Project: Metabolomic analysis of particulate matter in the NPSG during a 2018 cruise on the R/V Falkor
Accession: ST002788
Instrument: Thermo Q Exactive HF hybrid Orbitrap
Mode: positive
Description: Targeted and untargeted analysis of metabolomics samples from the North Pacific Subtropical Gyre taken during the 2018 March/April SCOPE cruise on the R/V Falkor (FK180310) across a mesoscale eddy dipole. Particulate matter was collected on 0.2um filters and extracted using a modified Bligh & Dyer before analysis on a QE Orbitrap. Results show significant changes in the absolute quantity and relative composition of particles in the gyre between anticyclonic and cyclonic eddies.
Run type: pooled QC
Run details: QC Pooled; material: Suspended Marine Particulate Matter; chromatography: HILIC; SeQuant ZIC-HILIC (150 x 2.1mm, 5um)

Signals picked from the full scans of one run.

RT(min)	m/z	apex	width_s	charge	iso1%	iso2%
2.18	340.197	7.6e4	118	-	-	-
2.18	315.142	4.6e4	13	-	-	-
2.19	141.091	2.3e5	516	-	-	-
2.19	308.170	2.1e5	135	-	-	-
2.19	202.180	1.8e5	7	-	-	-
2.19	187.144	1.6e5	6	-	-	-
2.19	181.086	1.3e5	497	-	-	-
2.19	261.134	8.4e4	43	-	-	-
2.19	211.097	8.2e4	136	-	-	-
2.19	152.107	7.7e4	140	-	-	-
2.19	241.107	7.6e4	489	-	-	-
2.19	199.133	7.0e4	379	-	-	-
2.19	227.091	6.8e4	8	-	-	-
2.19	147.080	6.7e4	67	-	-	-
2.19	229.107	6.6e4	124	-	-	-
2.19	272.150	6.1e4	80	-	-	-
2.19	225.149	6.0e4	107	-	-	-
2.19	214.144	5.8e4	99	-	-	-
2.19	338.181	4.9e4	31	-	-	-
2.19	261.121	4.9e4	10	-	-	-
2.21	236.150	2.4e5	5	-	-	-
2.21	148.087	2.4e5	4	-	-	-
2.21	70.066	2.1e5	4	-	-	-
2.21	247.167	2.1e5	6	-	-	-
2.21	187.004	2.1e5	4	-	-	-
2.21	143.082	2.0e5	6	-	-	-
2.21	141.066	2.0e5	8	-	-	-
2.21	189.113	1.9e5	4	-	-	-
2.21	264.144	1.8e5	8	-	-	-
2.21	127.062	1.8e5	4	-	-	-
2.21	187.097	1.7e5	11	-	-	-
2.21	250.129	1.7e5	14	-	-	-
2.21	216.124	1.7e5	4	-	-	-
2.21	232.119	1.6e5	5	-	-	-
2.21	117.103	1.6e5	4	-	-	-
2.21	191.093	1.6e5	3	-	-	-
2.21	201.112	1.6e5	125	-	-	-
2.21	202.108	1.4e5	6	-	-	-
2.21	137.071	1.3e5	6	-	-	-
2.21	207.137	1.3e5	7	-	-	-
2.21	245.139	1.2e5	7	-	-	-
2.21	221.116	1.2e5	5	-	-	-
2.21	266.160	1.2e5	10	-	-	-
2.21	100.040	1.1e5	4	-	-	-
2.21	251.163	1.1e5	8	-	-	-
2.21	167.071	1.1e5	139	-	-	-
2.21	127.050	1.0e5	5	-	-	-
2.21	96.056	9.4e4	6	-	-	-
2.21	251.127	8.9e4	137	-	-	-
2.21	173.081	8.9e4	9	-	-	-
2.21	183.113	8.7e4	30	-	-	-
2.21	285.132	8.0e4	142	-	-	-
2.21	226.108	7.9e4	18	-	-	-
2.21	137.107	7.9e4	31	-	-	-
2.21	294.155	7.3e4	460	-	-	-
2.21	264.181	7.2e4	12	-	-	-
2.21	237.112	6.6e4	18	-	-	-
2.22	155.070	1.6e5	46	-	-	-
2.22	315.301	1.0e5	24	-	-	-
2.22	300.192	8.4e4	16	-	-	-
2.22	231.123	7.2e4	464	-	-	-
2.22	210.113	6.5e4	70	-	-	-
2.22	196.097	6.0e4	182	-	-	-
2.22	211.144	5.5e4	5	-	-	-
2.22	354.212	5.3e4	21	-	-	-
2.22	259.118	5.3e4	55	-	-	-
2.22	203.092	4.9e4	24	-	-	-
2.22	83.050	4.6e4	110	-	-	-
2.24	199.097	1.7e5	125	-	-	-
2.24	171.065	1.3e5	33	-	-	-
2.24	212.128	1.2e5	32	-	-	-
2.24	154.086	1.1e5	467	-	-	-
2.24	121.065	8.8e4	53	-	-	-
2.24	214.108	6.5e4	29	-	-	-
2.24	133.086	4.1e4	6	-	-	-
2.25	142.086	4.4e4	20	-	-	-
2.27	198.113	4.6e4	17	-	-	-
2.30	156.102	8.7e4	357	-	-	-
2.30	73.532	4.7e4	9	-	-	-
2.30	256.264	4.4e4	5	-	-	-
2.30	186.160	4.4e4	32	-	-	-
2.30	438.270	4.4e4	15	-	-	-
2.30	343.174	4.1e4	8	-	-	-
2.30	325.201	4.1e4	17	-	-	-
2.32	147.931	5.3e4	13	-	-	-
2.32	149.931	5.1e4	9	-	-	-
2.33	225.207	9.7e4	162	-	-	-
2.33	186.944	5.1e4	36	-	-	-
2.33	136.076	4.7e4	31	-	-	-
2.33	259.154	4.2e4	16	-	-	-
2.33	415.104	4.0e4	42	-	-	-
2.33	230.175	3.5e4	8	-	-	-
2.35	130.086	2.2e5	495	-	-	-
2.35	187.144	8.0e4	5	-	-	-
2.35	183.028	6.4e4	27	-	-	-
2.35	227.175	5.5e4	5	-	-	-
2.35	172.181	3.9e4	18	-	-	-
2.35	244.118	3.8e4	5	-	-	-
2.36	181.108	2.0e5	5	-	-	-
2.36	169.097	4.7e4	6	-	-	-
2.38	124.076	2.3e5	169	-	-	-
2.38	284.149	6.3e4	51	-	-	-
2.38	298.097	5.3e4	8	-	-	-
2.38	180.044	4.7e4	17	-	-	-
2.38	119.090	4.6e4	17	-	-	-
2.38	225.021	4.2e4	20	-	-	-
2.38	199.042	4.0e4	10	-	-	-
2.39	106.066	5.2e4	21	-	-	-
2.39	84.012	4.9e4	30	-	-	-
2.39	90.055	4.8e4	34	-	-	-
2.39	167.154	3.3e4	4	-	-	-
2.41	120.973	5.6e4	164	-	-	-
2.42	166.046	1.7e5	38	-	-	-
2.42	200.128	1.4e5	42	-	-	-
2.42	147.092	4.2e4	8	-	-	-
2.42	126.041	3.7e4	13	-	-	-
2.44	313.045	1.1e5	304	-	-	-
2.44	82.538	5.9e4	106	-	-	-
2.44	396.037	5.1e4	39	-	-	-
2.44	240.179	4.5e4	12	-	-	-
2.44	164.107	4.4e4	21	-	-	-
2.44	148.097	4.3e4	17	-	-	-
2.44	83.015	4.2e4	10	-	-	-
2.44	331.175	4.2e4	7	-	-	-
2.44	158.027	3.8e4	7	-	-	-
2.44	357.098	3.3e4	6	-	-	-
2.44	184.105	3.2e4	7	-	-	-
2.46	144.077	2.4e5	6	-	-	-
2.46	137.082	2.3e5	6	-	-	-
2.46	100.040	1.2e5	4	-	-	-
2.46	105.066	8.7e4	23	-	-	-
2.46	225.149	7.7e4	243	-	-	-
2.46	72.045	6.7e4	12	-	-	-
2.46	178.098	6.1e4	7	-	-	-
2.46	116.119	4.7e4	15	-	-	-
2.47	79.022	5.7e4	25	-	-	-
2.47	197.009	4.7e4	17	-	-	-
2.47	450.270	4.1e4	7	-	-	-
2.47	177.055	3.7e4	7	-	-	-
2.49	260.113	2.0e5	25	-	-	-
2.49	357.191	4.0e4	6	-	-	-
2.49	167.143	3.6e4	16	-	-	-
2.53	73.532	4.2e4	25	-	-	-
2.53	126.092	4.0e4	5	-	-	-
2.53	272.150	3.7e4	6	-	-	-
2.55	314.185	4.2e4	13	-	-	-
2.55	173.117	3.8e4	12	-	-	-
2.55	275.091	3.4e4	13	-	-	-
2.56	144.077	2.3e5	4	-	-	-
2.56	73.077	2.2e5	5	-	-	-
2.56	220.156	2.2e5	4	-	-	-
2.56	209.116	2.1e5	4	-	-	-
2.56	131.082	2.1e5	4	-	-	-
2.56	237.147	2.0e5	4	-	-	-
2.56	148.087	2.0e5	6	-	-	-
2.56	220.119	2.0e5	4	-	-	-
2.56	143.082	2.0e5	6	-	-	-
2.56	129.066	1.9e5	4	-	-	-
2.56	164.093	1.8e5	4	-	-	-
2.56	117.103	1.8e5	9	-	-	-
2.56	187.004	1.6e5	5	-	-	-
2.56	207.137	1.6e5	6	-	-	-
2.56	206.104	1.5e5	4	-	-	-
2.56	164.082	1.5e5	6	-	-	-
2.56	223.132	1.5e5	5	-	-	-
2.56	134.071	1.3e5	5	-	-	-
2.56	247.167	1.1e5	13	-	-	-
2.56	155.082	1.1e5	6	-	-	-
2.56	162.103	1.0e5	5	-	-	-
2.56	183.161	8.9e4	8	-	-	-
2.56	253.180	8.9e4	79	-	-	-
2.56	115.051	8.6e4	5	-	-	-
2.56	209.154	8.4e4	270	-	-	-
2.56	137.107	8.1e4	16	-	-	-
2.56	264.181	7.6e4	22	-	-	-
2.56	176.093	7.3e4	17	-	-	-
2.56	191.106	7.3e4	13	-	-	-
2.56	295.190	6.4e4	14	-	-	-
2.56	173.082	6.4e4	7	-	-	-
2.59	337.206	4.3e4	19	-	-	-
2.59	138.055	4.1e4	18	-	-	-
2.61	105.045	4.3e4	21	-	-	-
2.61	357.099	4.3e4	9	-	-	-
2.61	172.181	3.5e4	9	-	-	-
2.63	64.017	5.6e4	47	-	-	-
2.63	180.044	3.7e4	6	-	-	-
2.63	228.131	3.6e4	6	-	-	-
2.64	240.179	4.4e4	13	-	-	-
2.64	354.940	4.4e4	24	-	-	-
2.64	304.212	3.8e4	18	-	-	-
2.64	378.249	3.5e4	14	-	-	-
2.64	198.113	3.1e4	8	-	-	-
2.64	128.107	2.9e4	8	-	-	-
2.66	90.056	4.5e4	65	-	-	-
2.66	218.103	3.8e4	11	-	-	-
2.66	207.102	3.7e4	19	-	-	-
2.66	381.231	3.3e4	9	-	-	-
2.66	316.212	3.0e4	8	-	-	-
2.67	101.080	3.9e4	10	-	-	-
2.67	466.265	3.9e4	6	-	-	-
